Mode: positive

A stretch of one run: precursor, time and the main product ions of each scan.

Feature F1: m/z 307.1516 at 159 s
MZ	norm. int.
127.977	9
136.061	10
164.065	9
198.124	9
205.133	13
207.060	13
220.079	9
223.823	9
224.080	9
247.092	19
249.105	9
257.097	10
258.080	9
289.141	11
290.091	10
305.060	9
305.128	15
307.154	100

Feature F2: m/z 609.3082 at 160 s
MZ	norm. int.
151.039	2
167.075	1
195.126	1
303.050	3
303.123	1
307.154	3
317.140	2
351.137	1
353.198	1
367.215	2
452.213	1
495.214	1
554.292	2
591.317	2
606.259	2
606.344	1
607.233	14
609.308	100

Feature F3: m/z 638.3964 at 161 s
MZ	norm. int.
89.061	23
101.061	6
133.088	26
145.087	6
177.112	15
189.113	9
221.131	12
231.082	7
235.093	6
251.140	7
307.148	7
353.194	7
381.176	11
449.262	8
621.371	57
622.375	13
635.186	6
638.392	100

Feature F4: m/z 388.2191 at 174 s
MZ	norm. int.
89.060	100
101.061	32
133.085	57
151.090	20
159.081	29
177.113	22
194.113	19
214.134	18
227.127	17
261.126	27
292.162	19
317.154	34
327.178	90
328.196	25
339.118	17
349.176	23
361.194	20
372.205	20

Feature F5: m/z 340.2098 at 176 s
MZ	norm. int.
80.053	8
89.060	100
102.067	29
103.071	5
124.081	47
125.097	5
133.085	66
135.089	6
137.058	5
146.090	11
147.070	4
155.099	16
159.116	6
168.106	6
177.110	23
178.119	5
221.144	9
321.129	5

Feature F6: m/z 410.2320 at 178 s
MZ	norm. int.
89.060	100
101.059	11
102.067	12
133.084	59
144.078	15
150.081	13
166.087	16
177.116	17
188.102	16
216.116	14
225.131	15
317.161	12
349.181	22
371.231	12
375.201	10
399.239	11
408.211	17
408.238	14

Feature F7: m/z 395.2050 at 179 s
MZ	norm. int.
89.061	7
127.075	4
149.097	4
151.036	4
167.069	4
177.106	5
181.049	7
197.045	7
207.094	5
215.091	4
227.090	5
261.125	5
309.189	6
331.181	5
348.173	4
393.179	13
393.220	5
395.204	100

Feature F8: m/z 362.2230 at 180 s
MZ	norm. int.
89.059	68
95.087	5
102.067	16
111.081	5
124.081	9
133.085	100
146.093	9
155.101	29
167.069	7
175.095	8
177.110	49
178.111	6
199.128	7
221.140	9
243.151	6
265.170	6
343.082	5
360.195	10

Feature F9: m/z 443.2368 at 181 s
MZ	norm. int.
89.061	17
107.085	3
133.084	8
177.110	4
207.029	3
220.091	3
267.165	3
279.137	3
371.222	4
401.211	3
425.238	5
432.241	3
432.744	4
437.271	3
440.223	11
440.726	10
441.210	3
443.235	100

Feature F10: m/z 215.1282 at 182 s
MZ	norm. int.
97.099	3
109.100	3
125.095	3
125.995	5
154.127	5
155.125	6
156.093	3
156.123	4
161.048	4
165.002	4
170.118	4
172.134	7
196.124	3
198.121	3
198.138	3
199.137	3
202.065	3
215.129	100

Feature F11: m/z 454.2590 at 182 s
MZ	norm. int.
89.060	100
101.059	14
133.085	75
177.113	39
189.112	12
210.122	13
261.134	13
349.188	14
393.213	34
394.219	17
405.210	21
432.259	13
437.237	28
443.271	27
449.243	13
450.244	14
452.241	11
454.256	24

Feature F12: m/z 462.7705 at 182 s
MZ	norm. int.
89.061	100
133.086	58
163.029	37
177.108	16
194.104	16
219.054	16
221.140	18
251.118	15
277.100	17
299.143	15
393.211	19
437.232	28
443.270	22
454.257	85
454.757	36
460.286	17
461.191	17
461.218	21

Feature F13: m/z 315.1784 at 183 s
MZ	norm. int.
97.027	3
107.050	9
108.055	3
115.057	3
123.080	3
133.064	13
137.061	3
138.102	3
139.055	3
151.048	4
168.071	3
177.106	3
181.997	3
203.096	3
222.143	3
291.071	3
296.150	3
315.178	100

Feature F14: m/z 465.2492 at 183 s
MZ	norm. int.
89.060	7
133.087	4
177.112	3
247.134	1
291.163	1
305.160	1
335.190	2
349.179	1
361.186	1
393.210	2
437.234	3
449.228	1
454.256	9
454.754	2
462.241	17
462.744	13
463.241	6
465.249	100

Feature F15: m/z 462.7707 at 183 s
MZ	norm. int.
89.060	28
101.062	16
133.085	62
177.113	15
209.079	11
261.132	10
269.141	20
349.183	10
361.185	11
393.214	12
437.240	11
440.225	16
443.260	19
449.247	11
454.260	100
454.764	15
455.265	24
461.193	10

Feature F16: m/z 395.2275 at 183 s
MZ	norm. int.
89.061	100
124.077	10
133.086	89
144.078	45
153.087	13
155.101	14
166.089	65
177.112	23
188.103	63
210.120	23
221.140	12
245.049	8
262.158	44
377.192	11
385.738	9
391.191	8
393.148	9
393.190	11

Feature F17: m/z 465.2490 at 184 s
MZ	norm. int.
89.058	5
133.085	10
151.038	2
188.105	2
191.074	2
207.052	2
269.148	2
349.184	2
410.226	2
437.235	2
440.236	2
454.259	13
454.757	3
462.241	18
462.745	16
463.203	3
463.239	12
465.251	100

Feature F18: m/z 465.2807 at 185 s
MZ	norm. int.
87.043	11
89.059	100
133.086	87
145.085	7
151.038	7
175.094	7
177.111	40
183.077	7
214.132	10
258.154	7
327.198	7
371.237	8
372.233	9
454.255	16
462.240	22
462.743	12
463.232	13
463.251	13

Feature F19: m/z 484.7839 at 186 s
MZ	norm. int.
89.060	62
101.061	17
133.085	35
177.113	30
247.136	23
251.081	14
291.159	17
393.212	16
437.244	14
449.235	16
462.237	25
465.280	19
476.270	100
476.771	39
477.280	13
482.237	13
482.275	13
483.254	14

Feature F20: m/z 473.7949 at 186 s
MZ	norm. int.
89.060	91
90.065	12
101.057	19
133.085	100
172.090	14
177.112	36
236.143	13
269.150	15
349.180	18
349.207	12
393.199	14
415.227	27
437.235	22
449.225	16
465.276	19
465.780	33
471.205	12
471.231	14

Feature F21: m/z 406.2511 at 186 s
MZ	norm. int.
80.058	19
87.044	10
89.061	84
102.068	29
111.071	13
124.080	28
133.084	89
144.110	8
146.094	13
151.092	10
155.099	36
175.091	11
177.112	100
179.076	11
181.049	15
221.138	19
265.170	14
404.190	10

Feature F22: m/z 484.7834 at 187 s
MZ	norm. int.
89.059	35
133.086	100
177.109	36
189.046	24
233.075	19
261.133	26
263.081	21
277.092	19
349.183	28
361.190	21
432.245	27
437.240	31
465.280	37
476.272	90
476.779	81
477.286	25
482.257	20
483.251	22

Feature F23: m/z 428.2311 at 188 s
MZ	norm. int.
89.059	9
123.079	6
133.086	12
137.059	6
167.035	5
179.136	5
181.050	7
188.105	11
210.110	5
222.125	6
232.075	6
383.458	6
410.086	5
417.242	7
425.723	14
426.230	9
426.279	6
428.231	100

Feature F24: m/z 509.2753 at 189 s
MZ	norm. int.
87.043	3
89.060	4
133.085	9
181.050	38
199.063	6
321.127	3
325.093	3
343.103	6
393.211	7
437.239	3
476.280	3
481.267	4
498.280	10
498.782	5
506.265	20
506.767	19
507.273	9
509.276	100

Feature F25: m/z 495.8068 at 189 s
MZ	norm. int.
89.061	88
101.059	24
133.088	100
151.037	32
177.110	50
178.109	21
203.108	20
214.131	23
221.134	27
234.105	20
267.158	24
297.149	38
313.081	20
349.183	36
393.210	24
437.237	22
481.260	20
493.260	51

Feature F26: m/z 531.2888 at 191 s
MZ	norm. int.
87.046	3
89.059	6
133.084	6
217.107	3
393.209	4
437.230	5
438.248	4
449.232	3
481.265	3
513.299	3
520.295	13
520.796	8
528.280	31
528.782	14
529.166	3
529.286	10
529.782	3
531.287	100

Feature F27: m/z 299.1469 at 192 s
MZ	norm. int.
87.102	1
101.020	1
131.043	1
136.078	1
156.063	1
158.092	2
165.069	1
247.126	2
256.120	1
265.142	2
267.168	2
279.142	1
281.164	2
282.183	4
283.152	3
297.153	1
297.200	1
299.146	100

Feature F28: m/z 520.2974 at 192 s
MZ	norm. int.
89.060	58
117.092	8
124.080	9
133.085	100
172.092	15
177.112	42
194.094	9
209.067	9
243.122	8
283.178	9
361.197	11
393.211	17
437.245	9
480.318	20
481.267	12
509.815	13
517.258	10
520.292	16

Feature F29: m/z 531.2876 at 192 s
MZ	norm. int.
89.060	6
133.089	6
137.062	3
152.112	3
177.114	3
214.090	3
231.066	4
275.144	4
305.140	3
305.157	4
493.263	3
520.294	9
520.804	5
525.292	3
528.272	19
528.786	10
529.284	12
531.289	100

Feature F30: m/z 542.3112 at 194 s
MZ	norm. int.
89.060	100
133.085	76
134.089	18
177.111	37
210.118	19
221.138	32
247.135	25
261.129	19
267.150	17
309.189	19
393.211	19
437.232	19
525.289	28
531.318	18
537.286	17
540.299	24
540.325	23
542.305	68

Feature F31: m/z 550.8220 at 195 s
MZ	norm. int.
89.059	64
133.085	100
177.114	36
221.136	28
287.088	23
289.107	22
293.166	27
327.136	28
449.250	24
481.262	39
489.264	33
520.307	31
531.312	26
539.834	27
542.313	88
542.809	78
549.176	37
549.284	90

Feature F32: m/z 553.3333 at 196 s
MZ	norm. int.
89.060	100
131.071	11
133.085	86
145.084	13
177.112	71
195.121	11
201.116	14
207.111	13
221.139	26
258.150	13
283.172	20
289.148	10
299.144	10
309.183	12
415.256	17
542.811	13
551.244	14
551.301	38

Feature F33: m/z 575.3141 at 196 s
MZ	norm. int.
89.061	2
133.085	5
181.047	4
221.136	3
309.163	2
393.219	4
401.229	3
437.237	3
449.236	3
481.255	3
525.291	4
564.325	12
564.822	4
572.303	18
572.817	10
573.319	9
573.814	3
575.315	100

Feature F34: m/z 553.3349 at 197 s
MZ	norm. int.
89.061	51
101.061	12
133.085	100
134.092	11
177.109	27
221.137	23
239.146	12
244.111	11
258.161	12
295.148	13
299.132	11
309.166	14
386.271	11
427.253	11
550.294	11
551.231	27
551.270	40
553.340	27

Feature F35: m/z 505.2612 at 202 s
MZ	norm. int.
87.042	3
166.063	3
173.129	2
181.053	2
187.136	2
189.051	2
311.095	2
408.155	2
443.264	3
451.229	2
459.260	4
463.230	2
471.158	2
502.271	2
503.159	2
503.248	9
503.331	3
505.261	100

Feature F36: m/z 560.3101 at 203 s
MZ	norm. int.
89.059	7
102.068	7
133.084	18
144.082	9
155.096	8
181.051	9
188.106	7
227.179	7
254.142	10
305.153	7
549.322	15
550.328	15
557.261	9
557.296	17
557.795	7
557.828	10
558.324	12
560.309	100

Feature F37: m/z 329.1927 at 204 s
MZ	norm. int.
85.066	5
89.066	6
96.996	5
109.066	5
127.077	5
143.025	5
155.045	5
185.114	4
191.134	5
195.094	4
206.153	5
211.075	5
216.061	5
237.054	4
241.163	5
290.101	4
310.182	4
329.194	100

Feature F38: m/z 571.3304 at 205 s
MZ	norm. int.
89.062	11
133.088	19
166.091	8
177.113	8
184.073	100
185.075	7
188.105	4
197.076	4
199.129	4
210.120	8
232.132	7
254.151	5
276.158	4
551.312	4
568.303	8
569.322	11
569.510	4

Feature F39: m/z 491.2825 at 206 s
MZ	norm. int.
84.050	2
151.094	2
205.067	3
227.134	2
245.143	2
251.129	2
264.164	3
297.100	2
342.159	2
362.179	2
393.210	2
458.557	2
473.230	8
474.239	4
488.263	2
489.223	8
489.267	12
491.280	100

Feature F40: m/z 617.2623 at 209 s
MZ	norm. int.
89.059	12
133.084	10
145.084	13
243.940	10
245.936	18
265.143	33
267.940	10
274.931	10
287.945	11
289.942	11
290.926	11
393.974	15
455.984	9
477.986	17
540.008	31
558.013	25
614.242	12
617.258	100

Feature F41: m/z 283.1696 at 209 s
MZ	norm. int.
107.047	100
121.061	5
133.064	6
139.056	7
147.043	6
147.076	5
153.051	6
158.073	5
172.061	6
189.126	18
190.128	10
192.056	7
205.089	6
247.150	9
256.054	6
262.819	6
265.149	5
271.102	6

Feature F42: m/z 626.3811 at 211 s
MZ	norm. int.
89.059	11
133.086	17
177.113	11
243.148	5
269.937	4
274.932	5
456.998	4
478.990	6
541.011	10
622.030	11
623.031	100
623.319	7
624.033	21

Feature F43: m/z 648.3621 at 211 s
MZ	norm. int.
89.058	19
133.085	8
167.067	5
177.111	7
209.076	5
210.115	9
232.130	9
268.156	5
307.195	5
337.140	11
627.368	5
637.363	7
637.860	13
645.351	12
645.852	12
645.892	22
646.389	13
648.360	100

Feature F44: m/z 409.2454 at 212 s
MZ	norm. int.
97.101	6
125.094	9
192.094	4
197.110	8
197.127	6
215.128	100
216.129	13
251.126	7
259.153	8
303.174	7
320.665	5
323.957	5
347.206	5
390.230	5
391.233	33
407.204	50
407.240	12

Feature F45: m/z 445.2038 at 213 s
MZ	norm. int.
89.061	6
133.088	8
161.063	6
166.091	7
173.104	3
177.109	4
187.097	3
188.102	3
191.776	3
221.139	4
275.113	5
336.102	2
345.228	3
402.242	4
425.726	3
443.226	15
443.330	3
445.205	100

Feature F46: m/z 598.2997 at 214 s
MZ	norm. int.
184.074	100
185.073	5
595.338	12
596.350	5
598.297	52

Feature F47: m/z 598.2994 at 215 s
MZ	norm. int.
89.058	5
125.000	5
184.073	100
185.077	13
595.338	10
596.330	5
598.300	61

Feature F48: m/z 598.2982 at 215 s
MZ	norm. int.
125.000	7
184.073	100
185.077	6
187.132	7
231.107	4
335.189	4
430.236	5
437.273	6
595.347	26
596.286	5
596.341	7
598.297	74

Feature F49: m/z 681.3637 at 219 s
MZ	norm. int.
99.044	1
177.111	1
179.068	2
187.043	1
199.070	1
236.120	2
308.139	2
333.199	1
335.182	3
336.179	2
351.215	2
460.209	2
647.344	2
663.222	2
664.205	1
678.376	2
679.350	3
681.367	100

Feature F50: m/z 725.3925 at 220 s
MZ	norm. int.
133.088	1
235.094	1
265.169	1
357.184	1
399.234	3
439.190	1
449.220	1
459.131	1
474.145	1
537.287	2
543.292	2
645.379	1
721.378	1
722.378	2
722.941	2
723.330	2
723.378	2
725.393	100

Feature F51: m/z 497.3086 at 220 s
MZ	norm. int.
87.042	19
89.059	58
102.068	25
133.086	78
166.092	27
177.111	45
188.101	26
199.141	20
201.124	18
215.128	100
216.130	22
254.142	20
391.228	29
479.284	43
480.289	36
494.289	34
495.231	41
495.297	39

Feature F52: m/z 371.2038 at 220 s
MZ	norm. int.
82.078	4
95.083	6
157.089	4
171.090	4
205.067	4
219.060	4
227.055	4
227.133	4
243.097	4
247.932	5
257.129	5
286.136	10
324.058	5
349.003	5
353.207	5
369.195	5
369.225	9
371.202	100

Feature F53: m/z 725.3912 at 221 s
MZ	norm. int.
153.048	2
215.133	3
259.159	1
265.159	1
286.108	1
355.149	1
373.187	1
433.171	1
513.252	2
514.207	1
521.713	1
537.283	1
583.126	2
661.304	1
690.653	1
722.232	1
723.379	2
725.392	100

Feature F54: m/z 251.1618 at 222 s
MZ	norm. int.
107.079	5
113.130	5
135.079	6
145.100	6
160.119	8
169.092	6
170.032	7
178.120	7
181.072	6
186.104	6
216.068	5
220.079	6
235.129	8
242.002	5
247.102	6
248.085	5
249.136	5
251.163	100

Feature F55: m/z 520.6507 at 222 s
MZ	norm. int.
80.055	13
87.043	10
89.059	26
102.067	10
111.072	15
133.086	100
146.093	18
155.100	27
177.112	44
199.125	15
201.111	10
221.138	29
243.151	10
245.137	10
265.172	11
501.271	10
501.296	11
518.260	10

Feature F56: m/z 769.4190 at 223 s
MZ	norm. int.
90.059	1
151.047	1
184.051	1
184.073	1
215.132	3
216.132	2
293.159	1
353.150	1
439.272	1
447.122	1
661.261	1
749.363	1
753.390	1
762.956	1
765.466	2
766.380	1
767.396	2
769.418	100

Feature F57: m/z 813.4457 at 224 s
MZ	norm. int.
93.069	1
151.038	1
215.129	2
216.132	1
281.153	1
300.099	1
359.186	1
369.231	1
407.252	1
413.214	1
425.205	1
449.217	1
483.215	1
809.495	2
810.509	1
811.428	2
811.519	2
813.446	100

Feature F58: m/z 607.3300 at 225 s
MZ	norm. int.
133.083	1
184.076	2
215.117	1
216.137	1
257.064	1
307.181	1
311.148	1
329.159	1
419.228	1
439.121	1
463.724	1
503.250	1
604.286	2
604.337	3
604.388	1
605.189	3
605.306	3
607.330	100

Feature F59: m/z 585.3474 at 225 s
MZ	norm. int.
89.059	12
133.084	24
153.129	11
177.111	25
184.074	44
215.128	100
241.141	12
259.153	19
480.285	10
566.322	13
567.334	42
568.339	19
581.832	13
582.310	18
582.354	19
583.309	26
583.361	13
585.346	35

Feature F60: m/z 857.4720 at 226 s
MZ	norm. int.
133.085	2
177.116	1
215.125	2
216.132	1
344.196	1
417.161	1
429.176	2
552.244	1
613.725	1
669.355	2
836.478	1
853.520	2
854.491	1
854.535	1
855.460	1
855.494	2
855.538	2
857.471	100
